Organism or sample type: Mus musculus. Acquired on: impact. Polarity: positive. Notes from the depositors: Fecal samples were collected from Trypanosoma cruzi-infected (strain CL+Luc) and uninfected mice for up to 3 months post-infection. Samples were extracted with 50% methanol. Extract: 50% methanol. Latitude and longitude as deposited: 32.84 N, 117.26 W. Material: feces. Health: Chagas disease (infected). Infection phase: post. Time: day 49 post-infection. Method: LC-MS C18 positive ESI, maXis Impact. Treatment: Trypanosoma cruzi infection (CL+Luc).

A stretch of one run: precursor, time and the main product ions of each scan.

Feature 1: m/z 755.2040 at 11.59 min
409.2676:33
424.2727:35
438.2937:53
453.2966:30
482.3124:35
496.3302:24
511.3360:28
554.3738:23
621.4186:24
706.1498:100
706.4851:96
706.8180:56
707.1522:26
737.5025:34

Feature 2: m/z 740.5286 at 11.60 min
86.1002:19
132.1050:34
371.2396:19
409.2664:26
467.3049:21
505.3304:21
720.8243:100
721.1594:91
721.4943:93
721.8334:39
736.9897:32
737.2411:20
737.4947:46
738.7632:20

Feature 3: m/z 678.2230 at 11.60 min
164.0571:36
396.2483:36
409.2480:50
468.2989:39
497.3247:48
562.8619:36
674.4463:40
674.6924:60
674.9502:69
675.2040:100
675.9706:40

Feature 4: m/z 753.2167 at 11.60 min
117.0918:24
366.2289:22
438.2919:25
482.3145:29
511.3344:35
554.3713:24
706.1502:100
706.4888:69
706.8173:66
707.1526:24
737.5014:19
750.5114:27
750.8462:28
751.0103:35

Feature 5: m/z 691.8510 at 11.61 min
678.2055:5
688.9613:65
689.2108:100
689.4617:77
689.7126:52
689.9642:21
690.2122:10

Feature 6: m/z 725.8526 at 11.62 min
706.1508:92
706.4867:100
706.8205:54
707.1551:27
707.4875:7
722.1649:8
722.2278:8
722.4854:13
722.7345:7
722.9831:4

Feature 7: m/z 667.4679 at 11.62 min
158.9626:16
176.0694:19
490.3183:14
518.3410:14
652.6910:33
663.6895:14
663.9451:100
664.2047:22
664.4297:46
665.9481:23

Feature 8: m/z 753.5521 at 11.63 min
380.2444:18
424.2729:19
438.2894:22
447.2918:18
453.2918:25
482.3149:30
489.3260:19
511.3398:19
706.1526:100
706.4901:79
706.8190:51
750.1728:20
750.5183:28
751.0057:20

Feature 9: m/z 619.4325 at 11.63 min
617.4281:100

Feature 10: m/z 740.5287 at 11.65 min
409.2695:57
438.2895:34
447.2971:37
460.3010:35
467.3121:44
489.3223:45
679.4586:39
720.8281:55
721.1614:69
736.7385:34
736.9915:100
737.2502:34
737.4982:76
738.5063:34

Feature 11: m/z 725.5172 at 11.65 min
447.2944:4
467.3108:7
706.1532:81
706.4862:100
706.8184:51
707.1555:25
707.4905:8
721.5001:5
721.8323:23
721.9803:8
722.1636:7
722.2330:11
722.4846:7
722.7328:6

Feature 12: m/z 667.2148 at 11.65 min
107.9712:26
158.9659:40
226.9535:26
424.2738:24
449.2698:24
504.3331:34
533.3457:29
628.4185:27
663.4266:33
663.6941:78
663.9438:100
664.1928:47
664.4438:85
664.9609:29
